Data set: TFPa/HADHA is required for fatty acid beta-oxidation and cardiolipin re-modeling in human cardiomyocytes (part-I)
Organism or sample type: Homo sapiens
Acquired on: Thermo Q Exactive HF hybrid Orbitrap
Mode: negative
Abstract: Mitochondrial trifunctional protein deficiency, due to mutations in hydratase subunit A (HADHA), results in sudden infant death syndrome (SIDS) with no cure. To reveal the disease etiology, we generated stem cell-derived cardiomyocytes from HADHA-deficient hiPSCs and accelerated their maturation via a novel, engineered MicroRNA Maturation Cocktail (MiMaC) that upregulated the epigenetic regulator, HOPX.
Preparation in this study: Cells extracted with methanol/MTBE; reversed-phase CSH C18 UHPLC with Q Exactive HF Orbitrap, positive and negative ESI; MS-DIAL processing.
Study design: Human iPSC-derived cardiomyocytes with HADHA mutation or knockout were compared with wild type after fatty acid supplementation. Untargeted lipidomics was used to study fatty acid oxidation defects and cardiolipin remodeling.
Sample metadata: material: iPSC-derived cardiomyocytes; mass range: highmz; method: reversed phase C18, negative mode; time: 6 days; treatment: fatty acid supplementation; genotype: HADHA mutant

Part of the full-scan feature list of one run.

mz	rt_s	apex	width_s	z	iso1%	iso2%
1500.0971	249	2.1e4	2	1	33	-
1730.0803	249	1.6e4	2	1	82	-
1583.0585	249	2.6e4	2	-	-	-
1566.0239	249	1.6e4	2	1	90	-
1496.0437	249	8.7e4	2	1	86	-
1546.0598	249	8.7e4	2	1	86	44
1449.0757	249	7.7e4	2	1	45	-
1608.0589	249	7.6e4	2	1	95	55
1630.0402	249	7.1e4	2	1	92	80
1568.0408	249	5.7e4	2	1	106	77
1498.0798	249	5.6e4	2	1	83	-
1572.0758	249	4.8e4	2	1	92	46
1658.0785	249	4.4e4	2	1	97	52
1560.0907	249	3.9e4	2	1	90	53
1680.0658	249	3.8e4	2	1	101	-
1595.0650	249	3.5e4	2	1	107	80
1495.0325	249	3.2e4	2	-	-	-
1645.0765	249	2.7e4	2	1	66	-
1628.0147	249	2.6e4	2	1	88	-
1618.0565	249	2.5e4	2	-	-	-
1525.1134	249	2.5e4	2	1	40	-
1685.0987	249	2.4e4	2	1	54	24
1622.0979	249	2.3e4	2	1	95	-
1507.0330	249	2.3e4	2	1	78	52
1620.0631	249	2.2e4	3	-	-	-
1533.0456	249	2.0e4	2	1	76	-
1530.0872	249	2.0e4	2	1	83	-
1605.0308	249	1.9e4	3	1	158	-
1707.0840	249	1.9e4	2	1	105	-
1558.0487	249	1.9e4	2	-	-	-
1518.0244	249	6.7e4	2	1	84	46
1448.0715	250	8.6e4	2	-	-	-
1241.7752	250	4.9e4	2	1	75	-
1594.0583	250	4.1e4	2	-	-	-
1494.0286	250	3.8e4	2	-	-	-
1524.1059	250	2.7e4	2	-	-	-
1516.0070	250	2.5e4	2	1	86	-
1557.0431	250	2.1e4	2	-	-	-
1446.0545	250	1.7e4	2	1	88	-
1475.0327	250	1.7e4	2	-	-	-
1506.0292	250	1.5e4	2	-	-	-
1537.0268	250	1.5e4	2	1	92	-
1425.0185	250	2.6e4	2	1	88	42
1479.7063	250	4.6e4	2	1	83	44
1335.7022	250	3.7e4	2	1	80	43
1367.6892	250	2.7e4	2	1	77	34
1361.7176	251	3.3e4	2	1	78	39
1397.7015	251	3.1e4	2	1	86	38
1823.8527	251	1.8e4	2	1	118	61
1776.7104	251	1.5e4	2	-	-	-
1795.7452	251	1.7e4	2	-	-	-
1781.7300	251	5.9e4	2	1	117	68
1797.7306	251	3.7e4	2	1	146	109
1796.7484	251	1.8e4	2	-	-	-
1423.7156	252	4.1e4	2	1	83	42
1717.9059	252	3.4e4	2	1	104	55
1505.7218	252	6.5e4	2	1	85	38
1849.8679	252	2.1e4	2	1	119	68
1201.7188	252	6.2e4	3	1	72	44
1393.7051	252	4.9e4	2	1	81	41
1237.6976	253	9.6e4	2	1	69	58
1247.7252	253	8.7e4	3	1	70	31
1618.0808	253	5.9e4	2	1	97	77
1544.0417	253	4.6e4	3	1	72	-
1772.1109	253	4.1e4	2	1	93	54
1329.7279	253	3.2e4	3	1	66	26
1264.7228	253	3.1e4	3	1	69	31
1740.0361	253	2.6e4	8	1	113	-
1704.0639	253	2.3e4	4	-	-	-
1794.0921	253	1.8e4	3	1	108	80
1680.0703	253	1.8e4	3	1	101	-
1758.0933	253	1.8e4	4	1	82	58
1746.0894	253	1.7e4	2	-	-	-
1603.0065	253	1.7e4	4	1	101	-
1647.0853	253	6.8e4	2	1	58	21
1386.9357	253	5.6e4	3	1	100	-
1668.0714	253	4.8e4	2	-	-	-
1595.0574	253	4.7e4	3	1	57	-
1664.1089	253	4.5e4	2	1	26	-
1343.7446	253	4.2e4	3	1	75	-
1569.0529	253	4.1e4	3	-	-	-
1764.0771	253	4.0e4	3	1	83	-
1669.0490	253	3.4e4	4	1	53	-
1641.0695	253	3.0e4	2	1	106	78
1582.0403	253	2.8e4	4	1	155	-
1706.0788	253	2.3e4	4	1	80	-
1544.8710	253	2.3e4	4	1	84	40
1502.0520	253	2.2e4	3	-	-	-
1578.5003	253	2.2e4	1	1	44	-
1420.0734	253	2.2e4	3	1	89	-
1272.8496	253	2.1e4	3	1	81	52
1344.8882	253	1.6e4	2	1	62	-
1578.9902	253	1.6e4	2	-	-	-
1474.0873	253	6.3e4	3	1	97	45
1560.0589	253	6.0e4	3	-	-	-
1283.7226	253	3.4e4	3	1	63	25
1541.0454	253	2.8e4	3	1	91	60
1548.8882	253	3.2e4	2	-	-	-
1533.0408	253	2.1e4	3	1	88	72
1547.8384	254	3.1e4	2	1	120	-
